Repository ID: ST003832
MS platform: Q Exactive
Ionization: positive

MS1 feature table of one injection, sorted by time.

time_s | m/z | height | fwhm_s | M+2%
481 | 188.035 | 7.8e4 | 13 | -
483 | 116.066 | 1.7e5 | 19 | -
483 | 171.070 | 1.5e5 | 15 | -
483 | 173.066 | 1.4e5 | 13 | -
483 | 245.126 | 1.4e5 | 18 | -
483 | 74.023 | 1.3e5 | 15 | -
483 | 167.053 | 1.1e5 | 6 | -
483 | 247.079 | 9.9e4 | 15 | -
483 | 116.104 | 8.3e4 | 10 | -
483 | 78.036 | 8.2e4 | 12 | -
483 | 107.065 | 7.2e4 | 13 | -
483 | 383.153 | 6.7e4 | 12 | -
483 | 177.160 | 5.8e4 | 33 | -
483 | 158.092 | 5.8e4 | 24 | -
483 | 75.026 | 5.3e4 | 12 | -
483 | 473.264 | 5.1e4 | 37 | -
483 | 151.023 | 5.1e4 | 9 | -
483 | 152.047 | 4.9e4 | 27 | -
483 | 331.002 | 4.2e4 | 22 | -
484 | 810.132 | 2.8e5 | 15 | 22
484 | 174.071 | 1.4e5 | 12 | -
484 | 231.145 | 1.2e5 | 13 | -
484 | 156.039 | 8.1e4 | 12 | -
486 | 77.027 | 2.1e5 | 15 | -
486 | 592.994 | 1.4e5 | 10 | -
486 | 236.150 | 9.9e4 | 19 | -
486 | 575.967 | 9.5e4 | 7 | -
486 | 166.060 | 8.7e4 | 12 | -
486 | 261.108 | 7.4e4 | 24 | -
486 | 244.129 | 7.3e4 | 18 | -
486 | 173.074 | 7.3e4 | 10 | -
486 | 156.077 | 4.9e4 | 19 | -
486 | 209.003 | 4.9e4 | 12 | -
487 | 442.978 | 2.8e5 | 15 | -
487 | 178.123 | 1.7e5 | 55 | -
487 | 279.046 | 1.4e5 | 16 | -
487 | 312.996 | 9.0e4 | 13 | -
487 | 153.040 | 7.8e4 | 12 | -
487 | 172.077 | 4.7e4 | 7 | -
487 | 401.951 | 4.5e4 | 12 | -
489 | 229.043 | 1.0e5 | 22 | -
489 | 225.048 | 8.6e4 | 9 | -
489 | 406.132 | 7.7e4 | 10 | -
489 | 474.165 | 7.4e4 | 22 | -
489 | 224.113 | 7.2e4 | 10 | -
489 | 301.053 | 6.6e4 | 24 | -
489 | 272.134 | 4.9e4 | 21 | -
490 | 247.128 | 3.3e5 | 18 | -
490 | 392.107 | 1.0e5 | 15 | -
490 | 168.077 | 8.3e4 | 16 | -
490 | 361.124 | 7.7e4 | 19 | -
490 | 336.073 | 5.9e4 | 6 | -
490 | 409.125 | 5.8e4 | 28 | -
490 | 373.123 | 4.7e4 | 12 | -
492 | 167.045 | 3.8e5 | 13 | -
492 | 137.035 | 2.5e5 | 15 | -
492 | 138.079 | 1.2e5 | 15 | -
492 | 181.008 | 9.6e4 | 18 | -
492 | 347.088 | 8.6e4 | 12 | -
492 | 177.088 | 8.6e4 | 15 | -
492 | 331.044 | 8.4e4 | 9 | -
492 | 280.115 | 6.6e4 | 10 | -
492 | 376.065 | 5.2e4 | 6 | -
493 | 232.081 | 2.4e5 | 34 | -
493 | 472.168 | 1.9e5 | 10 | -
493 | 462.140 | 1.3e5 | 10 | -
493 | 279.118 | 1.2e5 | 21 | -
493 | 361.208 | 1.0e5 | 12 | -
493 | 216.050 | 7.8e4 | 18 | -
493 | 378.083 | 7.3e4 | 10 | -
493 | 200.040 | 4.8e4 | 12 | -
493 | 241.066 | 4.3e4 | 7 | -
493 | 256.092 | 4.2e4 | 6 | -
493 | 279.092 | 4.0e4 | 39 | -
495 | 214.071 | 2.1e5 | 16 | -
495 | 326.088 | 1.9e5 | 16 | -
495 | 362.071 | 6.1e4 | 21 | -
495 | 292.066 | 5.7e4 | 19 | -
495 | 423.182 | 5.2e4 | 19 | -
495 | 228.099 | 4.7e4 | 22 | -
496 | 186.076 | 4.3e5 | 13 | -
496 | 98.984 | 3.3e5 | 6 | -
496 | 143.045 | 3.2e5 | 40 | -
496 | 336.092 | 2.3e5 | 19 | -
496 | 279.071 | 1.9e5 | 25 | -
496 | 438.158 | 1.2e5 | 10 | -
496 | 259.113 | 1.1e5 | 9 | -
496 | 386.109 | 1.0e5 | 16 | -
496 | 171.029 | 7.7e4 | 27 | -
496 | 273.108 | 7.5e4 | 15 | -
496 | 356.118 | 7.2e4 | 22 | -
496 | 368.098 | 6.7e4 | 36 | -
496 | 122.081 | 5.1e4 | 15 | -
496 | 230.066 | 4.8e4 | 15 | -
496 | 203.056 | 4.5e4 | 10 | -
498 | 305.110 | 2.4e5 | 12 | -
498 | 248.076 | 2.1e5 | 31 | -
498 | 140.071 | 1.9e5 | 13 | -
498 | 390.084 | 1.3e5 | 13 | -
498 | 285.013 | 1.2e5 | 19 | -
498 | 321.092 | 1.2e5 | 21 | -
498 | 119.034 | 9.0e4 | 22 | -
498 | 140.011 | 7.4e4 | 9 | -
498 | 213.016 | 7.4e4 | 13 | -
498 | 187.041 | 6.6e4 | 12 | -
498 | 265.080 | 5.8e4 | 16 | -
498 | 227.055 | 5.0e4 | 18 | -
498 | 413.121 | 4.7e4 | 9 | -
498 | 208.154 | 4.4e4 | 9 | -
499 | 319.009 | 3.8e5 | 13 | -
499 | 332.063 | 3.6e5 | 15 | -
499 | 178.071 | 2.2e5 | 18 | -
499 | 295.051 | 1.9e5 | 16 | -
499 | 294.081 | 1.8e5 | 28 | -
499 | 382.115 | 1.2e5 | 18 | -
499 | 297.027 | 1.2e5 | 12 | -
499 | 411.104 | 1.1e5 | 16 | -
499 | 458.076 | 1.1e5 | 12 | -
499 | 408.106 | 1.0e5 | 9 | -
499 | 407.040 | 9.5e4 | 7 | -
499 | 340.104 | 8.8e4 | 13 | -
499 | 155.011 | 7.8e4 | 10 | -
499 | 311.028 | 7.2e4 | 9 | -
499 | 463.046 | 7.1e4 | 16 | -
499 | 154.071 | 6.7e4 | 7 | -
499 | 488.070 | 6.4e4 | 10 | -
499 | 373.069 | 5.7e4 | 7 | -
499 | 138.055 | 5.6e4 | 70 | -
499 | 189.057 | 5.5e4 | 7 | -
499 | 169.061 | 4.5e4 | 12 | -
501 | 413.062 | 3.6e5 | 16 | -
501 | 442.117 | 3.5e5 | 16 | -
501 | 337.019 | 2.8e5 | 15 | -
501 | 263.057 | 1.7e5 | 18 | -
501 | 380.111 | 1.3e5 | 12 | -
501 | 254.069 | 1.1e5 | 13 | -
501 | 328.087 | 1.0e5 | 12 | -
501 | 129.035 | 9.5e4 | 13 | -
501 | 335.085 | 8.7e4 | 10 | -
501 | 334.982 | 8.6e4 | 13 | -
501 | 239.066 | 8.1e4 | 13 | -
501 | 369.094 | 7.7e4 | 15 | -
501 | 514.138 | 7.7e4 | 16 | -
501 | 429.022 | 7.7e4 | 9 | -
501 | 410.041 | 7.6e4 | 12 | -
501 | 481.042 | 6.8e4 | 12 | -
501 | 352.055 | 6.5e4 | 12 | -
501 | 455.046 | 6.1e4 | 12 | -
501 | 416.084 | 5.2e4 | 9 | -
501 | 313.175 | 4.4e4 | 54 | -
502 | 227.102 | 2.2e5 | 27 | -
502 | 441.117 | 1.9e5 | 55 | -
502 | 235.062 | 1.6e5 | 16 | -
502 | 438.101 | 1.1e5 | 16 | -
502 | 412.066 | 9.3e4 | 12 | -
502 | 153.066 | 8.6e4 | 24 | -
502 | 471.112 | 8.4e4 | 7 | -
502 | 160.061 | 8.2e4 | 29 | -
502 | 463.031 | 7.8e4 | 10 | -
502 | 217.107 | 6.9e4 | 97 | -
502 | 339.120 | 5.2e4 | 12 | -
502 | 217.051 | 4.9e4 | 7 | -
502 | 471.127 | 4.6e4 | 10 | -
503 | 472.110 | 3.0e5 | 13 | -
503 | 201.087 | 2.1e5 | 15 | -
503 | 366.140 | 1.6e5 | 29 | -
503 | 446.074 | 1.3e5 | 22 | -
503 | 280.070 | 1.3e5 | 15 | -
503 | 202.071 | 1.2e5 | 24 | -
503 | 244.081 | 9.1e4 | 22 | -
503 | 93.021 | 7.3e4 | 90 | -
503 | 163.133 | 4.7e4 | 10 | -
505 | 400.125 | 3.4e5 | 25 | -
505 | 447.072 | 2.7e5 | 21 | -
505 | 333.092 | 2.1e5 | 16 | -
505 | 235.092 | 1.9e5 | 19 | -
505 | 318.026 | 1.7e5 | 18 | -
505 | 349.087 | 1.6e5 | 22 | -
505 | 298.076 | 1.3e5 | 15 | -
505 | 410.129 | 1.3e5 | 37 | -
505 | 190.071 | 1.2e5 | 19 | -
505 | 136.062 | 1.0e5 | 16 | -
505 | 472.240 | 7.7e4 | 13 | -
505 | 326.125 | 7.2e4 | 15 | -
505 | 306.081 | 5.6e4 | 9 | -
505 | 142.050 | 5.5e4 | 9 | -
506 | 189.196 | 4.4e5 | 22 | -
506 | 325.031 | 2.8e5 | 22 | -
506 | 332.075 | 2.6e5 | 15 | -
506 | 277.102 | 2.2e5 | 35 | -
506 | 200.017 | 1.7e5 | 27 | -
506 | 266.087 | 1.7e5 | 25 | -
506 | 130.159 | 1.2e5 | 101 | -
506 | 194.102 | 1.2e5 | 28 | -
506 | 233.113 | 1.1e5 | 40 | -
506 | 228.123 | 9.2e4 | 27 | -
506 | 183.076 | 8.3e4 | 27 | -
508 | 401.214 | 1.8e5 | 13 | -
508 | 230.006 | 1.3e5 | 21 | -
508 | 255.058 | 6.9e4 | 19 | -
509 | 268.102 | 4.6e5 | 24 | -
509 | 160.024 | 4.1e5 | 25 | -
509 | 308.090 | 2.8e5 | 16 | -
509 | 195.038 | 2.8e5 | 12 | -
509 | 277.128 | 2.7e5 | 15 | -
509 | 166.090 | 2.2e5 | 16 | -
509 | 245.113 | 2.0e5 | 24 | -
509 | 265.103 | 2.0e5 | 31 | -
509 | 346.124 | 1.8e5 | 10 | -
509 | 225.090 | 1.7e5 | 16 | -
509 | 376.065 | 1.5e5 | 13 | -
509 | 250.051 | 1.3e5 | 19 | -
509 | 223.092 | 1.1e5 | 27 | -
509 | 320.097 | 1.1e5 | 21 | -
509 | 297.069 | 1.0e5 | 16 | -
509 | 381.094 | 9.4e4 | 13 | -
509 | 218.066 | 8.9e4 | 27 | -
509 | 358.054 | 8.8e4 | 6 | -
509 | 316.064 | 8.7e4 | 7 | -
509 | 277.089 | 7.0e4 | 9 | -
511 | 128.034 | 4.9e5 | 6 | -
511 | 178.035 | 4.9e5 | 24 | -
511 | 290.055 | 4.8e5 | 7 | -
511 | 320.078 | 4.4e5 | 12 | -
511 | 180.087 | 4.4e5 | 19 | -
511 | 307.082 | 4.4e5 | 7 | -
511 | 293.097 | 4.3e5 | 18 | -
511 | 158.045 | 4.3e5 | 7 | -
511 | 278.087 | 4.2e5 | 24 | -
511 | 140.034 | 4.1e5 | 7 | -
511 | 342.059 | 4.1e5 | 9 | -
511 | 202.035 | 4.0e5 | 6 | -
511 | 162.040 | 3.8e5 | 25 | -
511 | 129.018 | 3.8e5 | 9 | -
511 | 215.066 | 3.8e5 | 9 | -
511 | 231.097 | 3.5e5 | 16 | -
511 | 322.106 | 3.1e5 | 12 | -
511 | 194.085 | 3.1e5 | 29 | -
511 | 157.013 | 2.9e5 | 9 | -
511 | 314.084 | 2.8e5 | 10 | -
511 | 248.016 | 2.7e5 | 7 | -
511 | 175.024 | 2.6e5 | 7 | -
511 | 162.076 | 2.6e5 | 22 | -
511 | 256.263 | 2.4e5 | 25 | -
511 | 312.037 | 2.3e5 | 7 | -
511 | 233.026 | 2.3e5 | 7 | -
511 | 354.084 | 2.2e5 | 24 | -
511 | 329.005 | 2.2e5 | 22 | -
511 | 276.195 | 2.1e5 | 74 | -
511 | 261.060 | 2.1e5 | 25 | -
511 | 213.094 | 2.0e5 | 15 | -
511 | 319.063 | 2.0e5 | 9 | -
511 | 180.050 | 2.0e5 | 9 | -
511 | 213.048 | 2.0e5 | 12 | -
511 | 111.008 | 1.9e5 | 7 | -
511 | 464.082 | 1.9e5 | 15 | -
511 | 366.117 | 1.8e5 | 28 | -
511 | 284.294 | 1.7e5 | 21 | -
511 | 276.071 | 1.7e5 | 30 | -
511 | 228.090 | 1.6e5 | 12 | -
511 | 358.033 | 1.6e5 | 7 | -
511 | 359.038 | 1.5e5 | 7 | -
511 | 224.076 | 1.5e5 | 28 | -
511 | 181.037 | 1.5e5 | 15 | -
511 | 307.066 | 1.5e5 | 12 | -
511 | 301.053 | 1.4e5 | 9 | -
511 | 220.081 | 1.4e5 | 31 | -
511 | 226.180 | 1.4e5 | 110 | -
511 | 189.051 | 1.4e5 | 12 | -
511 | 295.113 | 1.4e5 | 24 | -
511 | 164.055 | 1.4e5 | 24 | -
511 | 420.074 | 1.3e5 | 9 | -
511 | 236.113 | 1.3e5 | 15 | -
511 | 130.061 | 1.3e5 | 12 | -
511 | 159.040 | 1.3e5 | 10 | -
511 | 331.077 | 1.3e5 | 13 | -
511 | 190.082 | 1.2e5 | 24 | -
511 | 305.097 | 1.2e5 | 28 | -
511 | 342.119 | 1.2e5 | 9 | -
511 | 319.082 | 1.2e5 | 9 | -
511 | 229.082 | 1.2e5 | 15 | -
511 | 244.190 | 1.1e5 | 86 | -
511 | 364.068 | 1.1e5 | 12 | -
511 | 263.000 | 1.1e5 | 7 | -
511 | 398.092 | 1.1e5 | 10 | -
511 | 314.107 | 1.1e5 | 12 | -
511 | 128.143 | 1.0e5 | 50 | -
511 | 273.070 | 9.9e4 | 9 | -
511 | 147.077 | 9.9e4 | 27 | -
511 | 194.066 | 9.7e4 | 24 | -
511 | 231.061 | 9.4e4 | 25 | -
511 | 250.988 | 9.3e4 | 25 | -
511 | 200.055 | 9.2e4 | 18 | -
511 | 230.113 | 9.0e4 | 19 | -
511 | 341.012 | 9.0e4 | 6 | -
511 | 79.450 | 8.2e4 | 7 | -
511 | 497.143 | 8.1e4 | 19 | -
511 | 324.034 | 7.4e4 | 21 | -
511 | 275.074 | 7.1e4 | 6 | -
511 | 197.045 | 7.1e4 | 25 | -
511 | 287.087 | 6.8e4 | 34 | -
511 | 353.087 | 6.6e4 | 18 | -
511 | 761.586 | 6.6e4 | 46 | -
511 | 395.110 | 6.6e4 | 12 | -
511 | 289.040 | 6.5e4 | 10 | -
511 | 372.094 | 6.0e4 | 22 | -
511 | 238.092 | 5.7e4 | 53 | -
512 | 274.092 | 4.9e5 | 21 | -
512 | 293.084 | 2.1e5 | 10 | -
512 | 258.044 | 2.1e5 | 9 | -
512 | 189.985 | 1.8e5 | 10 | -
512 | 264.088 | 1.7e5 | 12 | -
512 | 613.152 | 1.4e5 | 16 | -
512 | 79.228 | 1.4e5 | 10 | -
512 | 118.050 | 1.3e5 | 9 | -
512 | 336.074 | 1.2e5 | 21 | -
512 | 342.102 | 1.2e5 | 13 | -
512 | 124.079 | 9.7e4 | 10 | -
512 | 439.136 | 7.7e4 | 7 | -
512 | 85.028 | 7.7e4 | 19 | -
512 | 262.103 | 7.4e4 | 12 | -
514 | 342.044 | 4.8e5 | 12 | -
514 | 497.059 | 4.6e5 | 9 | -
514 | 285.046 | 4.3e5 | 12 | -
514 | 501.053 | 4.1e5 | 9 | -
514 | 179.041 | 4.0e5 | 12 | -
514 | 707.074 | 4.0e5 | 12 | -
514 | 391.052 | 3.4e5 | 10 | -
514 | 393.049 | 3.2e5 | 10 | -
514 | 442.059 | 3.1e5 | 10 | -
514 | 382.134 | 2.7e5 | 12 | -
514 | 84.044 | 2.4e5 | 16 | -
514 | 283.049 | 2.4e5 | 12 | -
514 | 450.047 | 2.2e5 | 10 | -
514 | 503.050 | 1.9e5 | 10 | -
514 | 660.063 | 1.9e5 | 9 | -
514 | 658.066 | 1.6e5 | 12 | -
514 | 113.035 | 1.6e5 | 16 | -
514 | 389.055 | 1.5e5 | 10 | -
514 | 662.059 | 1.5e5 | 9 | -
514 | 344.041 | 1.4e5 | 10 | -
514 | 144.066 | 1.3e5 | 28 | -
514 | 329.118 | 1.3e5 | 10 | -
514 | 415.119 | 1.2e5 | 7 | -
514 | 79.007 | 1.2e5 | 12 | -
514 | 552.060 | 1.2e5 | 12 | -
514 | 554.055 | 1.0e5 | 10 | -
514 | 161.092 | 9.0e4 | 13 | -
515 | 349.117 | 3.4e5 | 22 | -
515 | 410.109 | 3.2e5 | 19 | -
515 | 218.113 | 3.1e5 | 16 | -
515 | 270.022 | 2.5e5 | 12 | -
515 | 287.043 | 2.5e5 | 12 | -
515 | 310.123 | 2.3e5 | 10 | -
515 | 367.097 | 2.3e5 | 9 | -
515 | 721.054 | 2.1e5 | 10 | -
515 | 375.198 | 2.0e5 | 13 | -
515 | 328.114 | 1.9e5 | 10 | -
515 | 395.046 | 1.7e5 | 12 | -
515 | 495.062 | 1.7e5 | 9 | -
515 | 167.092 | 1.5e5 | 13 | -
515 | 605.063 | 1.4e5 | 7 | -
515 | 607.060 | 1.4e5 | 10 | -
515 | 297.124 | 1.2e5 | 7 | -
515 | 387.144 | 1.1e5 | 6 | -
515 | 656.069 | 9.6e4 | 10 | -
515 | 285.995 | 8.5e4 | 6 | -
515 | 141.066 | 7.7e4 | 31 | -
515 | 105.074 | 7.6e4 | 32 | -
515 | 177.160 | 7.1e4 | 18 | -
515 | 252.009 | 6.9e4 | 9 | -
517 | 332.146 | 4.7e5 | 13 | -
517 | 311.108 | 3.9e5 | 15 | -
517 | 157.074 | 3.7e5 | 9 | -
517 | 132.105 | 3.6e5 | 16 | -
517 | 117.113 | 3.3e5 | 15 | -
517 | 88.112 | 3.1e5 | 19 | -
517 | 292.113 | 3.0e5 | 16 | -
517 | 412.116 | 2.2e5 | 6 | -
517 | 153.090 | 2.0e5 | 16 | -
517 | 237.108 | 1.9e5 | 35 | -
517 | 224.128 | 1.7e5 | 114 | -
517 | 127.080 | 1.3e5 | 7 | -
517 | 82.052 | 1.3e5 | 9 | -
517 | 316.118 | 1.3e5 | 10 | -
517 | 132.081 | 1.2e5 | 10 | -
517 | 276.088 | 1.1e5 | 10 | -
517 | 203.056 | 1.1e5 | 12 | -
517 | 315.134 | 1.1e5 | 7 | -
517 | 128.071 | 7.1e4 | 55 | -
517 | 155.081 | 4.8e4 | 19 | -
518 | 88.060 | 1.5e5 | 7 | -
518 | 228.232 | 6.9e4 | 24 | -
520 | 343.153 | 3.0e5 | 12 | -
520 | 410.073 | 2.2e5 | 16 | -
520 | 304.113 | 1.9e5 | 12 | -
520 | 394.134 | 1.7e5 | 12 | -
520 | 129.102 | 1.7e5 | 88 | -
520 | 256.984 | 1.5e5 | 16 | -
520 | 247.973 | 1.1e5 | 10 | -
